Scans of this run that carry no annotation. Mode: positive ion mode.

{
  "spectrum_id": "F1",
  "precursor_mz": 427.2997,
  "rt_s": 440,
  "msms": [[123.084, 0.08], [166.091, 0.06], [262.156, 0.08], [271.242, 0.06], [301.280, 0.09], [384.747, 0.06], [425.139, 0.07], [425.221, 0.11], [425.292, 0.18], [427.300, 1.00]]
}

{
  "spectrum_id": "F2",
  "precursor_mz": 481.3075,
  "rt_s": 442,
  "msms": [[89.058, 0.09], [90.064, 0.03], [102.067, 0.05], [133.084, 0.19], [166.092, 0.03], [177.112, 0.05], [188.984, 0.03], [221.136, 0.04], [239.239, 0.03], [283.263, 0.61], [284.267, 0.13], [285.272, 0.03], [391.028, 0.03], [479.334, 0.05], [481.306, 1.00]]
}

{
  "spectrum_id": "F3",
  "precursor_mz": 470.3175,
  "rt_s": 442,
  "msms": [[101.061, 0.06], [102.069, 0.08], [124.071, 0.07], [175.093, 0.07], [177.108, 0.07], [178.123, 0.08], [221.138, 0.06], [239.235, 0.13], [283.265, 1.00], [284.258, 0.08], [291.278, 0.07], [312.296, 0.09], [327.296, 0.06], [415.196, 0.07], [415.350, 0.07], [427.241, 0.08], [467.804, 0.06], [470.311, 0.09]]
}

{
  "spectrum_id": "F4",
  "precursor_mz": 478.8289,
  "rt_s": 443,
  "msms": [[83.086, 0.05], [89.059, 0.13], [102.068, 0.07], [133.084, 0.17], [177.110, 0.05], [283.165, 0.04], [283.263, 1.00], [284.267, 0.06], [422.735, 0.06], [451.089, 0.06], [459.296, 0.05], [473.038, 0.05], [476.343, 0.04]]
}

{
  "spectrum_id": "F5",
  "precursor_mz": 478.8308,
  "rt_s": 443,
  "msms": [[80.057, 0.05], [87.035, 0.05], [89.058, 0.07], [98.983, 0.06], [99.110, 0.05], [124.078, 0.06], [133.086, 0.07], [171.073, 0.06], [175.101, 0.05], [176.969, 0.05], [177.114, 0.05], [205.991, 0.06], [221.131, 0.07], [239.236, 0.06], [283.264, 1.00], [284.260, 0.17], [421.221, 0.06], [457.034, 0.06]]
}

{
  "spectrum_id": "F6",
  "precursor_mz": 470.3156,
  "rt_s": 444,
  "msms": [[89.062, 0.08], [127.115, 0.08], [177.106, 0.17], [183.206, 0.09], [188.102, 0.13], [190.988, 0.08], [239.237, 0.21], [254.142, 0.11], [283.216, 0.09], [283.262, 1.00], [284.268, 0.42], [285.207, 0.10], [285.260, 0.15], [297.261, 0.10], [441.264, 0.08], [467.302, 0.14], [467.550, 0.09], [470.317, 0.24]]
}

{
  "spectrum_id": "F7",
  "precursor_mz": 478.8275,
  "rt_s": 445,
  "msms": [[89.018, 0.08], [89.058, 0.16], [98.986, 0.16], [114.134, 0.10], [133.080, 0.08], [134.087, 0.07], [138.979, 0.07], [143.102, 0.07], [175.094, 0.08], [177.113, 0.22], [196.089, 0.08], [251.151, 0.07], [256.245, 0.16], [283.264, 1.00], [284.259, 0.14], [284.336, 0.07], [387.997, 0.08], [419.235, 0.07]]
}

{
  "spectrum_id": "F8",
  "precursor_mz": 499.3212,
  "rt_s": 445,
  "msms": [[99.122, 0.07], [134.087, 0.05], [201.986, 0.08], [215.155, 0.05], [245.046, 0.05], [276.159, 0.07], [283.195, 0.06], [283.265, 0.37], [284.249, 0.08], [321.286, 0.06], [333.192, 0.06], [441.323, 0.07], [455.302, 0.08], [457.329, 0.05], [492.327, 0.06], [492.819, 0.06], [496.332, 0.06], [499.323, 1.00]]
}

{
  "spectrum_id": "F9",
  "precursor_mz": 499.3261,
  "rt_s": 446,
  "msms": [[89.056, 0.04], [98.979, 0.03], [203.798, 0.05], [261.220, 0.03], [265.166, 0.04], [283.265, 0.17], [309.277, 0.03], [311.092, 0.04], [432.253, 0.05], [454.329, 0.03], [457.319, 0.05], [482.979, 0.03], [492.320, 0.04], [496.327, 0.06], [497.248, 0.05], [497.348, 0.12], [497.446, 0.05], [499.327, 1.00]]
}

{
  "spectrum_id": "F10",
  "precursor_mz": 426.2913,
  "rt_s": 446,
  "msms": [[83.082, 0.54], [109.100, 0.49], [133.084, 1.00], [154.095, 0.46], [165.973, 0.37], [190.898, 0.53], [199.131, 0.39], [205.126, 0.40], [217.157, 0.37], [239.242, 0.40], [277.182, 0.56], [283.258, 0.49], [322.317, 0.51], [355.317, 0.53], [379.815, 0.49], [423.371, 0.44], [424.392, 0.37], [424.490, 0.39]]
}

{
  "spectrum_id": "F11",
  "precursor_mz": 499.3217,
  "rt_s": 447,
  "msms": [[133.086, 0.04], [146.095, 0.05], [244.226, 0.04], [255.211, 0.04], [261.258, 0.05], [283.260, 0.07], [321.270, 0.05], [322.281, 0.04], [351.249, 0.06], [404.025, 0.04], [441.331, 0.06], [457.341, 0.06], [479.547, 0.05], [492.310, 0.04], [496.322, 0.06], [496.570, 0.06], [496.705, 0.04], [499.323, 1.00]]
}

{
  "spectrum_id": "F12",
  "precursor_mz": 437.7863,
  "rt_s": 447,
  "msms": [[89.061, 0.23], [98.984, 0.89], [116.999, 0.20], [133.087, 0.11], [139.110, 0.13], [147.119, 0.10], [173.130, 0.10], [177.107, 0.22], [195.129, 0.12], [227.203, 0.16], [239.240, 0.15], [267.136, 0.15], [283.266, 1.00], [317.098, 0.09], [327.204, 0.15], [400.120, 0.11], [413.207, 0.10], [437.783, 0.11]]
}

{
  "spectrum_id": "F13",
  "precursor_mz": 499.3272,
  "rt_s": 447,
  "msms": [[102.068, 0.06], [121.104, 0.11], [133.083, 0.05], [166.092, 0.06], [175.134, 0.05], [178.111, 0.04], [180.149, 0.05], [261.260, 0.06], [284.266, 0.04], [321.302, 0.06], [437.321, 0.05], [439.340, 0.05], [441.320, 0.05], [443.345, 0.05], [443.760, 0.04], [481.369, 0.06], [497.340, 0.19], [499.322, 1.00]]
}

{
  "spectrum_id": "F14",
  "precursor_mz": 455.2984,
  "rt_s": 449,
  "msms": [[109.099, 0.04], [111.116, 0.08], [121.104, 0.07], [147.114, 0.06], [200.199, 0.06], [251.143, 0.07], [262.060, 0.06], [282.274, 0.07], [283.266, 0.12], [297.221, 0.05], [307.140, 0.06], [323.251, 0.08], [339.228, 0.06], [396.726, 0.08], [426.431, 0.04], [452.517, 0.06], [453.324, 0.08], [455.299, 1.00]]
}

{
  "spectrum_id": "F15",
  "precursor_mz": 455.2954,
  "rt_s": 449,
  "msms": [[89.059, 0.09], [137.096, 0.10], [145.102, 0.12], [157.119, 0.08], [168.088, 0.07], [227.086, 0.08], [235.106, 0.07], [242.841, 0.09], [255.235, 0.11], [273.190, 0.14], [315.697, 0.09], [330.205, 0.06], [377.286, 0.05], [438.351, 0.06], [439.311, 0.11], [452.521, 0.13], [453.323, 0.15], [455.298, 1.00]]
}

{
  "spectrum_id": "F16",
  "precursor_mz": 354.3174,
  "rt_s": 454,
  "msms": [[76.026, 0.07], [77.006, 0.14], [79.022, 0.08], [83.086, 0.08], [99.064, 0.06], [101.042, 0.09], [107.053, 0.13], [166.027, 0.07], [291.028, 0.08], [313.299, 0.18], [314.303, 0.07], [331.303, 1.00], [332.304, 0.31], [334.315, 0.10], [349.318, 0.20], [352.270, 0.07], [352.356, 0.07], [354.316, 0.40]]
}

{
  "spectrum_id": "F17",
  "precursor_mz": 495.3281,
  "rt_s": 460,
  "msms": [[177.113, 0.05], [283.226, 0.06], [283.263, 1.00], [284.267, 0.12], [477.386, 0.11], [495.331, 0.32]]
}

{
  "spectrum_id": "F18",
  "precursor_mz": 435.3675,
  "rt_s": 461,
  "msms": [[98.983, 0.42], [99.119, 0.08], [133.102, 0.05], [283.225, 0.07], [283.263, 1.00], [284.268, 0.28], [285.268, 0.07], [433.348, 0.09]]
}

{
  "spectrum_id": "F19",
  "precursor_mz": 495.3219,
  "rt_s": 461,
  "msms": [[90.859, 0.06], [98.970, 0.05], [117.093, 0.05], [124.081, 0.07], [133.085, 0.07], [157.121, 0.08], [158.126, 0.08], [171.010, 0.08], [177.114, 0.07], [227.202, 0.05], [283.264, 1.00], [284.271, 0.17], [313.292, 0.08], [410.092, 0.05], [433.354, 0.12], [477.381, 0.10], [478.402, 0.06], [495.327, 0.97]]
}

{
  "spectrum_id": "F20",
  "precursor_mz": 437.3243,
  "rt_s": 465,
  "msms": [[95.087, 0.02], [98.984, 0.39], [116.993, 0.06], [121.100, 0.03], [167.064, 0.03], [184.086, 0.02], [227.094, 0.02], [267.176, 0.02], [377.264, 0.02], [424.703, 0.02], [427.400, 0.02], [435.281, 0.03], [437.326, 1.00]]
}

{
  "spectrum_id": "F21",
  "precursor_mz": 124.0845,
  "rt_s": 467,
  "msms": [[81.070, 0.04], [124.087, 1.00]]
}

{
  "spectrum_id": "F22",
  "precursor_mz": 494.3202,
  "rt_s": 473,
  "msms": [[89.059, 0.60], [97.098, 0.18], [98.985, 0.24], [100.987, 0.12], [103.041, 0.12], [124.998, 0.10], [133.085, 0.67], [171.138, 0.17], [175.977, 0.12], [177.118, 0.21], [217.183, 0.11], [227.202, 0.33], [283.171, 0.20], [283.256, 0.12], [297.269, 0.18], [311.294, 1.00], [459.414, 0.11], [494.316, 0.51]]
}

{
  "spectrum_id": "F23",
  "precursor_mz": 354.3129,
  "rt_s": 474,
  "msms": [[75.027, 0.21], [77.007, 0.17], [97.103, 0.09], [99.062, 0.08], [107.052, 0.10], [113.080, 0.09], [117.072, 0.11], [131.089, 0.20], [163.105, 0.08], [267.841, 0.11], [308.897, 0.07], [311.182, 0.09], [313.293, 0.30], [314.287, 0.18], [331.306, 1.00], [332.308, 0.08], [333.305, 0.08], [354.313, 0.49]]
}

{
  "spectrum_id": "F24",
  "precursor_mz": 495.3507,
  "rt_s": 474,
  "msms": [[87.045, 0.05], [89.058, 0.18], [98.985, 0.12], [133.084, 0.16], [177.111, 0.13], [199.132, 0.07], [267.266, 0.06], [311.295, 1.00], [312.299, 0.18]]
}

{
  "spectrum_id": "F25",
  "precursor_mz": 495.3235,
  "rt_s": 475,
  "msms": [[85.100, 0.04], [89.060, 0.18], [98.984, 0.04], [133.084, 0.22], [171.140, 0.08], [177.112, 0.12], [199.125, 0.04], [199.172, 0.04], [221.138, 0.04], [311.293, 0.86], [312.296, 0.22], [495.324, 1.00]]
}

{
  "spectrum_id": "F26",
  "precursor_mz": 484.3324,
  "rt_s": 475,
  "msms": [[109.092, 0.06], [123.116, 0.13], [133.069, 0.08], [137.130, 0.08], [144.076, 0.06], [161.101, 0.09], [181.860, 0.08], [210.111, 0.08], [221.134, 0.06], [255.228, 0.07], [291.207, 0.07], [311.293, 1.00], [312.295, 0.28], [313.304, 0.15], [425.282, 0.07], [481.566, 0.10], [482.344, 0.12], [484.327, 0.06]]
}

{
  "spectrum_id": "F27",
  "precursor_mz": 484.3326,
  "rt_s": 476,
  "msms": [[74.924, 0.08], [87.044, 0.05], [89.061, 0.14], [113.132, 0.05], [163.150, 0.06], [166.093, 0.05], [169.123, 0.05], [173.158, 0.06], [177.113, 0.05], [221.106, 0.05], [283.181, 0.06], [284.170, 0.05], [311.293, 1.00], [312.298, 0.14], [355.364, 0.06], [363.733, 0.08], [411.395, 0.05], [482.411, 0.05]]
}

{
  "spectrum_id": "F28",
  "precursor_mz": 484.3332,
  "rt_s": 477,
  "msms": [[81.072, 0.09], [87.045, 0.14], [89.061, 0.11], [97.081, 0.08], [97.100, 0.08], [101.099, 0.10], [115.113, 0.08], [179.119, 0.08], [210.119, 0.11], [287.153, 0.08], [311.295, 1.00], [312.295, 0.22], [313.304, 0.10], [343.245, 0.08], [481.246, 0.11], [481.277, 0.09], [481.346, 0.08], [481.555, 0.13]]
}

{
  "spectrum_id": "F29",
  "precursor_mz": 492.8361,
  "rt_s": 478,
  "msms": [[83.047, 0.09], [98.984, 0.08], [125.000, 0.06], [133.087, 0.07], [135.081, 0.05], [137.133, 0.05], [177.112, 0.16], [214.987, 0.06], [231.189, 0.06], [235.242, 0.07], [244.122, 0.07], [267.278, 0.06], [270.310, 0.06], [311.294, 1.00], [312.294, 0.15], [334.181, 0.07], [416.147, 0.07], [485.304, 0.06]]
}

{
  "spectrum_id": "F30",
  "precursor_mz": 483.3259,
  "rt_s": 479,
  "msms": [[81.029, 0.11], [83.084, 0.11], [131.069, 0.09], [176.043, 0.19], [185.131, 0.09], [270.718, 0.14], [273.173, 0.14], [311.297, 0.49], [312.297, 0.13], [313.268, 0.14], [420.264, 0.13], [462.517, 0.10], [470.369, 0.14], [480.554, 0.13], [481.256, 0.13], [481.343, 0.24], [481.555, 0.13], [483.331, 1.00]]
}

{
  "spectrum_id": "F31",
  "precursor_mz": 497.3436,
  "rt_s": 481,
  "msms": [[83.083, 0.01], [133.079, 0.01], [145.079, 0.01], [172.143, 0.01], [239.159, 0.01], [311.298, 0.02], [312.303, 0.01], [318.324, 0.01], [395.225, 0.01], [412.823, 0.01], [480.383, 0.01], [483.360, 0.01], [494.566, 0.19], [495.326, 0.04], [495.480, 0.01], [495.568, 0.12], [495.832, 0.01], [497.346, 1.00]]
}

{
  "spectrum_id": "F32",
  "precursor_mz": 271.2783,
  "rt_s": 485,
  "msms": [[173.011, 1.00]]
}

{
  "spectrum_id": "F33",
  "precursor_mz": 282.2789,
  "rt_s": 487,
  "msms": [[83.086, 0.11], [97.099, 0.11], [98.923, 0.08], [139.132, 0.09], [171.152, 0.07], [213.128, 0.11], [259.896, 0.07], [282.282, 1.00]]
}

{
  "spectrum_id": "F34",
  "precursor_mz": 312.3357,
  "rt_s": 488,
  "msms": [[85.108, 0.38], [88.075, 0.60], [109.105, 0.33], [111.119, 0.26], [181.085, 0.23], [207.125, 0.54], [267.147, 0.23], [270.274, 1.00], [271.277, 0.30], [272.702, 0.37], [277.215, 0.23], [289.136, 0.28], [310.316, 0.72]]
}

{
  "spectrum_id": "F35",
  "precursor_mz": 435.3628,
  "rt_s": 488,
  "msms": [[98.984, 1.00], [116.999, 0.08], [166.089, 0.05], [198.995, 0.04], [229.010, 0.04], [283.258, 0.10], [432.249, 0.06], [433.294, 0.11]]
}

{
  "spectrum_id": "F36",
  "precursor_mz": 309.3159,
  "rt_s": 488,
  "msms": [[95.088, 0.40], [126.138, 0.66], [168.135, 0.34], [175.146, 0.64], [214.856, 0.55], [270.280, 1.00], [307.232, 0.57]]
}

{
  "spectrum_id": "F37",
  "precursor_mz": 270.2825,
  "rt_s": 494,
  "msms": [[85.101, 0.05], [103.073, 0.05], [117.046, 0.07], [125.969, 0.07], [157.078, 0.05], [175.146, 0.03], [200.853, 0.05], [211.137, 0.05], [215.142, 0.03], [270.279, 1.00]]
}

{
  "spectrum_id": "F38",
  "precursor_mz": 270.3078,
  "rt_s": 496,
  "msms": [[91.056, 0.97], [104.070, 0.90], [134.055, 0.93], [151.144, 0.72], [160.104, 0.72], [207.175, 0.65], [214.132, 0.93], [228.234, 1.00], [238.253, 0.62], [257.098, 0.65]]
}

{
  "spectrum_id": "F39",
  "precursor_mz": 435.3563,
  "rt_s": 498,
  "msms": [[98.985, 1.00], [116.993, 0.12], [210.990, 0.09], [213.008, 0.12], [214.987, 0.05], [267.166, 0.05], [433.291, 0.07]]
}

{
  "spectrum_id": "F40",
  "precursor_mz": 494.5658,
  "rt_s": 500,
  "msms": [[89.061, 0.03], [98.984, 0.14], [101.096, 0.03], [164.106, 0.03], [198.186, 0.04], [210.924, 0.03], [243.133, 0.02], [247.238, 0.02], [270.315, 0.02], [373.311, 0.02], [435.121, 0.02], [436.278, 0.02], [491.284, 0.02], [492.536, 0.02], [494.566, 1.00]]
}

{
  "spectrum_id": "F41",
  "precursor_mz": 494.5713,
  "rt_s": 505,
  "msms": [[98.988, 0.05], [133.086, 0.06], [143.070, 0.04], [187.034, 0.03], [188.043, 0.04], [242.289, 0.04], [249.069, 0.04], [267.167, 0.04], [301.137, 0.03], [331.205, 0.06], [339.194, 0.06], [363.240, 0.03], [381.164, 0.03], [435.305, 0.06], [445.391, 0.03], [446.862, 0.03], [458.833, 0.03], [494.566, 1.00]]
}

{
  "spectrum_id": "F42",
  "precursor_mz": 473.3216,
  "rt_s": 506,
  "msms": [[98.985, 0.04], [123.039, 0.04], [170.878, 0.05], [178.019, 0.04], [249.070, 0.44], [250.071, 0.08], [299.805, 0.05], [305.132, 0.42], [306.134, 0.11], [307.139, 0.04], [361.192, 1.00], [362.198, 0.17], [363.097, 0.06], [383.245, 0.04], [417.258, 0.33], [418.258, 0.12], [471.332, 0.21], [473.318, 0.49]]
}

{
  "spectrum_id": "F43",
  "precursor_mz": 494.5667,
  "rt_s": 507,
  "msms": [[98.984, 0.05], [117.093, 0.02], [135.115, 0.02], [229.054, 0.02], [262.967, 0.03], [267.167, 0.02], [270.111, 0.02], [297.150, 0.02], [315.246, 0.03], [317.316, 0.02], [360.733, 0.03], [415.224, 0.02], [492.517, 0.02], [494.565, 1.00]]
}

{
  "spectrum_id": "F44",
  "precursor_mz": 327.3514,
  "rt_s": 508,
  "msms": [[84.083, 0.14], [97.067, 0.14], [174.990, 0.10], [186.219, 0.19], [282.258, 0.08], [282.698, 0.09], [284.243, 0.12], [284.296, 1.00], [285.294, 0.86]]
}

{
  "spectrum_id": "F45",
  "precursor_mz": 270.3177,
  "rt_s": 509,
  "msms": [[85.101, 0.14], [116.059, 0.08], [146.074, 0.10], [237.915, 0.07], [260.129, 0.06], [270.318, 1.00]]
}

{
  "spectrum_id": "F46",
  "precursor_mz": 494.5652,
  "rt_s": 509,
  "msms": [[126.067, 0.03], [155.008, 0.02], [162.879, 0.03], [229.122, 0.03], [232.052, 0.02], [235.136, 0.03], [284.289, 0.02], [285.156, 0.02], [285.261, 0.04], [315.197, 0.02], [330.173, 0.04], [431.303, 0.02], [465.380, 0.03], [478.761, 0.02], [492.443, 0.06], [492.508, 0.04], [492.556, 0.06], [494.566, 1.00]]
}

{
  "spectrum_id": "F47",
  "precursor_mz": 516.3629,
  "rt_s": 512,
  "msms": [[89.057, 0.08], [115.079, 0.13], [175.137, 0.09], [184.059, 0.08], [186.127, 0.07], [225.159, 0.04], [233.170, 0.12], [284.267, 0.06], [290.839, 0.06], [291.230, 0.06], [338.241, 0.05], [339.328, 0.05], [420.175, 0.07], [455.325, 0.05], [513.415, 1.00], [513.510, 0.05], [514.339, 0.08], [514.416, 0.67]]
}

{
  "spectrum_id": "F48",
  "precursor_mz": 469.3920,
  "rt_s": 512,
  "msms": [[121.099, 0.13], [123.043, 0.11], [161.131, 0.12], [201.151, 0.14], [226.033, 0.18], [239.159, 0.13], [242.249, 0.13], [255.232, 0.13], [289.180, 0.15], [323.281, 0.19], [381.320, 0.18], [444.144, 0.25], [448.324, 0.17], [451.182, 0.15], [466.534, 1.00], [467.254, 0.13], [467.369, 0.24], [467.540, 0.73]]
}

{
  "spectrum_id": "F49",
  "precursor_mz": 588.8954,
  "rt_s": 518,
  "msms": [[87.042, 0.19], [101.097, 0.12], [110.103, 0.09], [115.115, 0.12], [117.091, 0.14], [173.152, 0.11], [204.163, 0.10], [227.201, 1.00], [228.203, 0.18], [233.172, 0.09], [310.309, 0.27], [311.290, 0.14], [407.800, 0.09], [558.011, 0.11], [585.398, 0.11], [585.905, 0.15], [586.042, 0.13], [586.397, 0.09]]
}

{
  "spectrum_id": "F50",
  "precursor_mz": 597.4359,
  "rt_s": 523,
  "msms": [[81.029, 0.07], [87.044, 0.08], [115.073, 0.08], [115.112, 0.10], [133.083, 0.07], [173.156, 0.08], [185.131, 0.05], [227.204, 0.05], [231.196, 0.12], [233.173, 0.06], [243.175, 0.06], [310.316, 0.06], [311.291, 0.06], [327.337, 0.05], [593.613, 0.06], [594.614, 0.06], [595.602, 0.08], [597.431, 1.00]]
}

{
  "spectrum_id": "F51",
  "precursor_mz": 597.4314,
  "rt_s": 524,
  "msms": [[87.044, 0.16], [101.057, 0.03], [107.069, 0.04], [117.087, 0.05], [173.152, 0.07], [206.137, 0.03], [214.157, 0.05], [231.195, 0.06], [243.182, 0.03], [298.737, 0.03], [311.311, 0.08], [388.407, 0.03], [429.228, 0.04], [594.602, 0.07], [595.408, 0.07], [595.451, 0.05], [595.503, 0.04], [597.433, 1.00]]
}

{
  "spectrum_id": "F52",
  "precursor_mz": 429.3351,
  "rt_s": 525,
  "msms": [[83.087, 0.10], [95.089, 0.08], [119.083, 0.15], [141.058, 0.11], [145.119, 0.08], [151.075, 0.18], [165.094, 0.22], [185.091, 0.08], [203.112, 0.13], [205.097, 0.11], [207.100, 0.08], [217.123, 0.10], [228.999, 0.08], [249.153, 0.10], [337.332, 0.09], [410.449, 0.10], [414.349, 0.13], [427.303, 1.00]]
}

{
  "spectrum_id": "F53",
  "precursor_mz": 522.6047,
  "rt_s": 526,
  "msms": [[115.073, 0.05], [133.095, 0.06], [161.135, 0.04], [171.141, 0.04], [190.907, 0.16], [192.182, 0.04], [194.075, 0.04], [270.805, 0.05], [279.256, 0.04], [280.224, 0.05], [287.168, 0.05], [317.301, 0.06], [321.250, 0.04], [435.341, 0.04], [436.037, 0.04], [519.459, 0.06], [520.550, 0.04], [522.601, 1.00]]
}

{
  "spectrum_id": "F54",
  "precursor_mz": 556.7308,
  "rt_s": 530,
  "msms": [[117.090, 1.00], [175.132, 0.56], [186.120, 0.45], [189.129, 0.22], [195.806, 0.18], [233.175, 0.48], [253.112, 0.18], [262.199, 0.26], [282.277, 0.44], [283.263, 0.19], [286.286, 0.19], [291.221, 0.23], [546.363, 0.18], [553.345, 0.27], [553.414, 0.21], [553.856, 0.27], [554.365, 0.24], [554.414, 0.22]]
}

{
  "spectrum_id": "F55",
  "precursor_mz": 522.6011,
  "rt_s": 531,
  "msms": [[86.061, 0.03], [181.088, 0.03], [188.898, 0.03], [200.166, 0.04], [206.916, 0.03], [215.139, 0.02], [223.062, 0.03], [242.176, 0.03], [243.121, 0.03], [272.278, 0.04], [299.154, 0.02], [419.234, 0.03], [491.385, 0.02], [495.824, 0.03], [507.356, 0.04], [509.411, 0.03], [520.577, 0.09], [522.599, 1.00]]
}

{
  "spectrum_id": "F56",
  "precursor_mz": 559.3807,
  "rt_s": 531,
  "msms": [[99.078, 0.09], [117.092, 0.26], [139.105, 0.09], [157.108, 0.11], [186.017, 0.11], [196.138, 0.11], [215.135, 0.10], [215.158, 0.11], [291.222, 0.13], [291.720, 0.11], [318.189, 0.09], [325.223, 0.16], [389.777, 0.11], [473.012, 0.10], [515.322, 0.13], [556.380, 0.10], [557.381, 0.16], [559.375, 1.00]]
}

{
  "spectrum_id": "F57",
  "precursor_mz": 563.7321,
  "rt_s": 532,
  "msms": [[81.064, 0.12], [111.082, 0.11], [175.133, 0.18], [248.164, 0.26], [265.251, 0.45], [282.282, 0.57], [283.259, 0.22], [299.305, 0.19], [301.185, 0.11], [309.326, 0.16], [310.311, 0.86], [311.322, 0.22], [422.242, 0.21], [515.315, 0.11], [547.490, 0.12], [560.386, 0.32], [561.327, 1.00], [561.416, 0.17]]
}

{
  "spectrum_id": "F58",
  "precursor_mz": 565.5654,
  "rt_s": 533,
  "msms": [[83.083, 0.12], [95.087, 0.13], [153.122, 0.13], [186.124, 0.13], [265.253, 0.57], [281.301, 0.17], [282.280, 0.82], [283.265, 0.60], [284.272, 0.15], [299.306, 0.56], [309.329, 0.32], [310.311, 1.00], [311.316, 0.17], [327.331, 0.15], [381.260, 0.13], [547.502, 0.22], [563.370, 0.44], [565.571, 0.87]]
}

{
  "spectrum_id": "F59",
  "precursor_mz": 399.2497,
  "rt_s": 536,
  "msms": [[95.091, 0.07], [98.983, 0.06], [101.095, 0.27], [124.998, 0.06], [143.015, 0.07], [169.088, 0.05], [190.901, 0.05], [199.071, 0.87], [200.076, 0.06], [243.087, 0.05], [243.134, 0.05], [255.133, 0.07], [299.163, 1.00], [300.155, 0.06], [343.198, 0.05], [397.266, 0.07], [397.372, 0.05], [399.253, 0.84]]
}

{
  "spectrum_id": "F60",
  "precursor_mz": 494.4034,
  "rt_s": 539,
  "msms": [[98.983, 1.00], [155.021, 0.27], [187.111, 0.13], [227.030, 0.19], [247.199, 0.21], [248.815, 0.12], [257.990, 0.11], [270.321, 0.25], [282.820, 0.14], [383.176, 0.12], [435.402, 0.12], [436.364, 0.26], [445.928, 0.12], [453.339, 0.29], [460.818, 0.11], [475.397, 0.12], [492.070, 0.21], [492.528, 0.26]]
}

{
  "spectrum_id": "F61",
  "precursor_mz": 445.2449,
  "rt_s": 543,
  "msms": [[109.102, 0.05], [111.114, 0.10], [139.074, 0.06], [169.988, 0.08], [203.142, 0.08], [206.202, 0.08], [249.149, 0.07], [283.264, 0.11], [327.210, 0.08], [394.356, 0.06], [399.236, 0.17], [401.250, 0.06], [413.222, 0.06], [427.348, 0.06], [430.075, 0.07], [443.304, 0.25], [443.341, 0.27], [445.245, 1.00]]
}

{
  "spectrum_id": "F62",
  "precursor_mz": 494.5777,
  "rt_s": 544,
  "msms": [[85.102, 0.11], [87.043, 0.12], [98.984, 1.00], [116.995, 0.18], [170.044, 0.10], [187.040, 0.30], [241.121, 0.11], [242.285, 0.16], [265.119, 0.14], [267.173, 0.37], [291.212, 0.11], [311.831, 0.13], [403.830, 0.09], [415.024, 0.10], [435.369, 0.16], [453.350, 0.13], [457.340, 0.17], [491.489, 0.10]]
}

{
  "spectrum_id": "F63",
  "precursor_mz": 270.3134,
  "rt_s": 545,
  "msms": [[171.070, 0.07], [270.315, 1.00]]
}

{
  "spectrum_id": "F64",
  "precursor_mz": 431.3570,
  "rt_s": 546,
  "msms": [[85.104, 0.04], [90.976, 0.04], [98.984, 1.00], [145.066, 0.04], [153.120, 0.04], [165.087, 0.08], [167.069, 0.10], [190.091, 0.05], [207.100, 0.04], [267.176, 0.04], [402.957, 0.04], [429.283, 0.30], [429.316, 0.19], [431.351, 0.41]]
}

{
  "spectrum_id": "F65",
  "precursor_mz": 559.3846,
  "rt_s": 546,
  "msms": [[81.068, 0.09], [85.063, 0.11], [87.046, 0.09], [124.082, 0.25], [175.132, 0.16], [191.145, 0.10], [282.281, 0.15], [291.164, 0.10], [329.098, 0.09], [394.199, 0.13], [457.272, 0.14], [515.312, 0.09], [539.400, 0.12], [556.550, 0.09], [557.397, 0.15], [557.445, 0.09], [557.557, 0.19], [559.381, 1.00]]
}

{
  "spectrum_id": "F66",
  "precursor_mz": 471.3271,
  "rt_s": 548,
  "msms": [[85.065, 0.05], [105.064, 0.06], [118.092, 0.05], [162.914, 0.06], [231.218, 0.04], [261.171, 0.06], [271.156, 0.05], [284.828, 0.06], [353.166, 0.04], [353.221, 0.05], [389.001, 0.07], [413.329, 0.05], [415.209, 0.04], [453.197, 0.06], [453.292, 0.04], [454.929, 0.04], [469.315, 0.16], [471.332, 1.00]]
}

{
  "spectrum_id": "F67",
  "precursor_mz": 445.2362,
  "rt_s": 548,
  "msms": [[147.120, 0.30], [175.134, 0.24], [176.031, 0.33], [190.099, 0.34], [199.079, 0.36], [216.070, 0.39], [228.115, 0.27], [259.906, 0.27], [285.244, 0.32], [289.203, 0.20], [297.197, 0.20], [319.133, 0.30], [353.222, 0.32], [362.031, 0.20], [399.236, 1.00], [403.172, 0.20], [443.249, 0.53], [443.338, 0.96]]
}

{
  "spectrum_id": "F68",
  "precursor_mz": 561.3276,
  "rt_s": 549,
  "msms": [[124.087, 0.12], [281.294, 0.12], [282.280, 0.66], [299.302, 0.10], [309.336, 0.05], [310.310, 1.00], [311.314, 0.07], [558.367, 0.07], [558.885, 0.06], [559.376, 0.41], [559.433, 0.04], [559.519, 0.04], [561.325, 0.30]]
}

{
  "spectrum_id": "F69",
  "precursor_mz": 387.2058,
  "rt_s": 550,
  "msms": [[109.065, 0.15], [115.099, 0.16], [121.104, 0.28], [123.080, 0.17], [123.114, 0.24], [149.097, 0.15], [227.020, 0.13], [227.222, 0.21], [286.150, 0.13], [309.258, 0.11], [339.359, 0.32], [341.191, 0.50], [385.257, 1.00], [385.296, 0.13], [385.323, 0.16]]
}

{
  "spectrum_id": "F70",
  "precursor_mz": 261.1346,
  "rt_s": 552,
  "msms": [[261.130, 1.00]]
}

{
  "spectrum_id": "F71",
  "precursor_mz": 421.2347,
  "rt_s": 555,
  "msms": [[141.091, 0.03], [146.978, 0.07], [187.086, 0.02], [195.119, 0.04], [203.041, 0.03], [204.140, 0.05], [221.056, 0.06], [223.116, 0.03], [225.890, 0.03], [239.155, 0.03], [241.183, 0.04], [255.229, 0.03], [321.148, 0.16], [377.329, 0.09], [407.706, 0.02], [419.083, 0.03], [419.282, 0.15], [421.236, 1.00]]
}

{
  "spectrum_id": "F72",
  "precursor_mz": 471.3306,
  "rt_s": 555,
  "msms": [[118.000, 0.11], [163.150, 0.08], [176.196, 0.09], [179.124, 0.05], [199.149, 0.06], [215.083, 0.06], [251.156, 0.05], [297.248, 0.08], [299.161, 0.08], [303.978, 0.06], [331.331, 0.08], [345.341, 0.07], [373.362, 0.06], [430.342, 0.08], [468.354, 0.06], [469.326, 0.06], [469.787, 0.06], [471.327, 1.00]]
}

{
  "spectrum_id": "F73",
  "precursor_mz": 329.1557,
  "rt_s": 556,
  "msms": [[149.065, 0.08], [174.087, 0.05], [217.985, 0.08], [250.905, 0.05], [275.271, 0.07], [310.312, 0.07], [312.209, 0.05], [327.384, 0.16], [329.159, 1.00]]
}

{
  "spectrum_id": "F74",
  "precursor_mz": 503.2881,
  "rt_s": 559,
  "msms": [[102.072, 0.05], [145.101, 0.05], [151.150, 0.11], [179.179, 0.09], [185.131, 0.06], [251.090, 0.12], [260.247, 0.05], [285.815, 0.06], [311.291, 0.06], [392.303, 0.06], [399.186, 0.07], [457.274, 0.19], [500.458, 0.14], [500.539, 0.09], [500.857, 0.08], [501.339, 0.08], [501.388, 0.15], [503.281, 1.00]]
}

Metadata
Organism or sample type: Homo sapiens
Acquired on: maXis impact HD
Material: stool (fecal swab)
Method: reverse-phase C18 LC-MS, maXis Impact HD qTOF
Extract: 90% ethanol-water
Study: American Gut Phase 1 - Metabolomics
